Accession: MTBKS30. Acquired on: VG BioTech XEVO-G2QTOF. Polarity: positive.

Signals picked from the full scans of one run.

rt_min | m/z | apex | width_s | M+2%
5.79 | 551.225 | 3.2e2 | 1 | -
5.79 | 469.259 | 4.8e2 | 1 | -
5.79 | 169.975 | 4.2e2 | 3 | -
5.80 | 158.003 | 7.2e2 | 3 | -
5.81 | 112.018 | 6.7e2 | 4 | -
5.81 | 551.235 | 4.6e2 | 2 | -
5.81 | 439.279 | 3.8e2 | 2 | -
5.81 | 125.093 | 3.5e2 | 1 | -
5.83 | 451.245 | 4.7e2 | 1 | -
5.83 | 533.218 | 4.4e2 | 1 | -
5.83 | 532.209 | 6.0e2 | 1 | -
5.83 | 171.100 | 5.0e2 | 1 | -
5.83 | 602.271 | 4.8e2 | 1 | -
5.83 | 1071.459 | 3.7e2 | 0 | -
5.83 | 301.180 | 6.1e2 | 1 | -
5.84 | 1036.487 | 5.8e2 | 1 | -
5.84 | 1134.466 | 4.1e2 | 1 | -
5.84 | 551.231 | 3.7e2 | 1 | -
5.84 | 623.187 | 7.4e2 | 1 | -
5.84 | 126.099 | 5.1e2 | 1 | -
5.84 | 487.285 | 4.5e2 | 1 | -
5.84 | 1172.437 | 5.8e2 | 1 | -
5.84 | 570.242 | 5.4e2 | 1 | -
5.84 | 434.252 | 3.3e2 | 0 | -
5.84 | 452.247 | 5.3e2 | 1 | -
5.84 | 973.547 | 3.3e2 | 0 | -
5.84 | 630.304 | 3.2e2 | 1 | -
5.85 | 171.093 | 7.3e2 | 1 | -
5.85 | 1173.464 | 7.2e2 | 1 | -
5.85 | 1018.465 | 6.4e2 | 2 | -
5.85 | 513.188 | 4.8e2 | 1 | -
5.85 | 488.275 | 5.7e2 | 1 | -
5.85 | 1092.503 | 5.0e2 | 1 | -
5.85 | 301.173 | 4.0e2 | 1 | -
5.85 | 938.508 | 3.7e2 | 1 | -
5.85 | 735.322 | 4.6e2 | 1 | -
5.85 | 513.206 | 3.2e2 | 1 | -
5.85 | 126.101 | 7.5e2 | 1 | -
5.85 | 1135.457 | 6.2e2 | 2 | -
5.85 | 363.130 | 3.3e2 | 1 | -
5.85 | 382.142 | 8.2e2 | 2 | -
5.85 | 1017.465 | 7.3e2 | 2 | -
5.85 | 124.083 | 5.9e2 | 1 | -
5.86 | 533.218 | 6.9e2 | 1 | -
5.86 | 570.249 | 5.3e2 | 1 | -
5.86 | 434.247 | 5.1e2 | 1 | -
5.86 | 974.531 | 4.6e2 | 4 | -
5.86 | 612.269 | 3.1e2 | 1 | -
5.86 | 630.281 | 6.0e2 | 1 | -
5.86 | 1018.494 | 4.0e2 | 2 | -
5.86 | 111.018 | 3.5e2 | 2 | -
5.86 | 1098.433 | 3.2e2 | 1 | -
5.86 | 171.099 | 3.2e2 | 2 | -
5.86 | 973.550 | 3.8e2 | 1 | -
5.86 | 1135.481 | 3.4e2 | 1 | -
5.86 | 397.220 | 3.3e2 | 0 | -
5.86 | 1116.447 | 4.4e2 | 1 | -
5.86 | 605.192 | 3.8e2 | 1 | -
5.87 | 416.240 | 3.9e2 | 1 | -
5.87 | 999.438 | 3.6e2 | 1 | -
5.87 | 1154.486 | 3.4e2 | 1 | -
5.87 | 1097.405 | 5.1e2 | 1 | -
5.87 | 736.306 | 4.7e2 | 3 | -
5.87 | 570.200 | 3.7e2 | 1 | -
5.87 | 1413.111 | 3.5e2 | 1 | -
5.87 | 938.497 | 3.5e2 | 1 | -
5.87 | 1154.441 | 3.4e2 | 1 | -
5.87 | 955.502 | 3.4e2 | 1 | -
5.87 | 1173.441 | 8.0e2 | 1 | -
5.87 | 1055.508 | 7.9e2 | 1 | -
5.87 | 1037.468 | 5.7e2 | 2 | -
5.87 | 937.509 | 5.5e2 | 3 | -
5.87 | 602.249 | 4.4e2 | 1 | -
5.87 | 1092.492 | 4.1e2 | 2 | -
5.87 | 1017.475 | 8.6e2 | 1 | -
5.87 | 602.278 | 7.2e2 | 2 | -
5.87 | 1018.461 | 4.9e2 | 3 | -
5.87 | 955.526 | 4.2e2 | 2 | -
5.87 | 999.460 | 3.2e2 | 3 | -
5.88 | 973.534 | 7.4e2 | 2 | -
5.88 | 151.079 | 6.7e2 | 1 | -
5.88 | 107.086 | 6.6e2 | 5 | -
5.88 | 1115.431 | 6.3e2 | 2 | -
5.88 | 623.210 | 4.6e2 | 1 | -
5.88 | 1037.485 | 7.9e2 | 3 | -
5.88 | 630.293 | 5.6e2 | 3 | -
5.88 | 95.086 | 4.7e2 | 3 | -
5.88 | 919.499 | 4.2e2 | 2 | -
5.88 | 513.197 | 7.6e2 | 2 | -
5.88 | 1074.509 | 7.0e2 | 2 | -
5.88 | 612.285 | 4.0e2 | 2 | -
5.88 | 1135.458 | 7.3e2 | 1 | -
5.88 | 1017.445 | 6.1e2 | 2 | -
5.88 | 1169.960 | 5.6e2 | 3 | -
5.88 | 434.245 | 5.4e2 | 1 | -
5.89 | 1092.509 | 6.4e2 | 2 | -
5.89 | 416.232 | 4.5e2 | 2 | -
5.89 | 265.160 | 7.8e2 | 1 | -
5.89 | 551.225 | 5.6e2 | 2 | -
5.89 | 171.091 | 5.5e2 | 4 | -
5.89 | 974.520 | 3.2e2 | 1 | -
5.89 | 151.075 | 7.2e2 | 4 | -
5.89 | 1134.415 | 5.7e2 | 1 | -
5.89 | 363.124 | 4.5e2 | 1 | -
5.89 | 471.274 | 4.4e2 | 3 | -
5.89 | 612.193 | 3.6e2 | 1 | -
5.89 | 284.174 | 3.1e2 | 1 | -
5.89 | 533.215 | 8.4e2 | 1 | -
5.89 | 513.191 | 5.0e2 | 1 | -
5.89 | 1413.605 | 4.6e2 | 1 | -
5.89 | 1173.469 | 8.4e2 | 3 | -
5.89 | 397.216 | 3.3e2 | 1 | -
5.90 | 1055.512 | 5.0e2 | 1 | -
5.90 | 513.208 | 3.2e2 | 0 | -
5.90 | 1036.497 | 8.2e2 | 2 | -
5.90 | 623.182 | 6.2e2 | 2 | -
5.90 | 1074.489 | 3.9e2 | 1 | -
5.90 | 973.507 | 4.6e2 | 1 | -
5.90 | 109.067 | 4.5e2 | 1 | -
5.90 | 1056.485 | 3.8e2 | 1 | -
5.91 | 488.277 | 7.2e2 | 1 | -
5.91 | 471.268 | 3.7e2 | 1 | -
5.91 | 735.303 | 7.5e2 | 1 | -
5.91 | 488.269 | 4.6e2 | 1 | -
5.91 | 151.078 | 3.9e2 | 1 | -
5.92 | 1073.480 | 5.0e2 | 1 | -
5.92 | 623.193 | 8.3e2 | 2 | -
5.92 | 1073.521 | 7.0e2 | 1 | -
5.92 | 550.208 | 5.7e2 | 1 | -
5.92 | 1173.488 | 4.9e2 | 1 | -
5.92 | 301.175 | 4.7e2 | 2 | -
5.92 | 471.263 | 3.5e2 | 1 | -
5.92 | 452.250 | 4.9e2 | 1 | -
5.92 | 283.166 | 4.5e2 | 1 | -
5.92 | 630.291 | 4.6e2 | 1 | -
5.93 | 1134.447 | 6.0e2 | 2 | -
5.93 | 158.961 | 5.4e2 | 2 | -
5.93 | 1135.446 | 4.4e2 | 1 | -
5.93 | 1172.516 | 3.3e2 | 1 | -
5.93 | 551.216 | 3.5e2 | 1 | -
5.94 | 623.184 | 5.5e2 | 1 | -
5.94 | 623.206 | 4.0e2 | 1 | -
5.94 | 630.288 | 3.3e2 | 1 | -
5.95 | 1152.467 | 3.5e2 | 1 | -
5.95 | 723.209 | 3.2e2 | 1 | -
5.95 | 569.245 | 5.8e2 | 1 | -
5.95 | 550.214 | 3.9e2 | 2 | -
5.96 | 623.180 | 3.5e2 | 1 | -
5.96 | 170.090 | 7.7e2 | 2 | -
5.97 | 531.212 | 6.3e2 | 1 | -
5.97 | 130.968 | 3.2e2 | 1 | -
5.97 | 381.138 | 3.7e2 | 1 | -
5.98 | 110.020 | 5.0e2 | 1 | -
5.99 | 90.506 | 3.2e2 | 1 | -
6.00 | 123.083 | 4.7e2 | 1 | -
6.02 | 520.286 | 4.2e2 | 1 | -
6.03 | 520.291 | 4.3e2 | 1 | -
6.03 | 110.020 | 4.1e2 | 3 | -
6.03 | 381.138 | 4.5e2 | 1 | -
6.03 | 125.093 | 3.2e2 | 1 | -
6.04 | 486.261 | 4.2e2 | 2 | -
6.04 | 128.951 | 3.5e2 | 1 | -
6.04 | 281.157 | 4.6e2 | 2 | -
6.04 | 130.008 | 3.3e2 | 3 | -
6.04 | 485.266 | 6.3e2 | 1 | -
6.04 | 299.167 | 4.8e2 | 1 | -
6.05 | 130.966 | 3.2e2 | 2 | -
6.06 | 110.023 | 3.9e2 | 0 | -
6.07 | 567.212 | 3.3e2 | 1 | -
6.07 | 169.978 | 3.4e2 | 7 | -
6.08 | 158.003 | 5.4e2 | 3 | -
6.09 | 184.987 | 4.6e2 | 3 | -
6.11 | 158.005 | 5.4e2 | 1 | -
6.12 | 90.507 | 3.4e2 | 1 | -
6.12 | 469.253 | 3.4e2 | 1 | -
6.14 | 469.261 | 5.7e2 | 2 | -
6.14 | 504.297 | 3.5e2 | 3 | -
6.14 | 213.148 | 3.4e2 | 1 | -
6.14 | 283.169 | 7.6e2 | 3 | -
6.14 | 130.967 | 3.3e2 | 1 | -
6.15 | 191.165 | 3.4e2 | 1 | -
6.17 | 110.020 | 3.9e2 | 3 | -
6.18 | 567.232 | 5.0e2 | 1 | -
6.18 | 567.223 | 6.2e2 | 2 | -
6.18 | 226.181 | 6.2e2 | 2 | -
6.18 | 549.223 | 4.7e2 | 2 | -
6.19 | 130.007 | 3.8e2 | 3 | -
6.19 | 567.241 | 5.8e2 | 1 | -
6.19 | 128.951 | 3.3e2 | 2 | -
6.19 | 535.243 | 5.1e2 | 1 | -
6.19 | 570.251 | 3.5e2 | 2 | -
6.19 | 437.276 | 3.7e2 | 1 | -
6.20 | 567.230 | 8.3e2 | 1 | -
6.20 | 569.233 | 5.6e2 | 1 | -
6.21 | 549.213 | 3.7e2 | 2 | -
6.21 | 517.235 | 6.0e2 | 1 | -
6.22 | 517.226 | 5.1e2 | 1 | -
6.22 | 533.230 | 4.8e2 | 1 | -
6.22 | 436.268 | 3.2e2 | 1 | -
6.23 | 437.268 | 4.6e2 | 3 | -
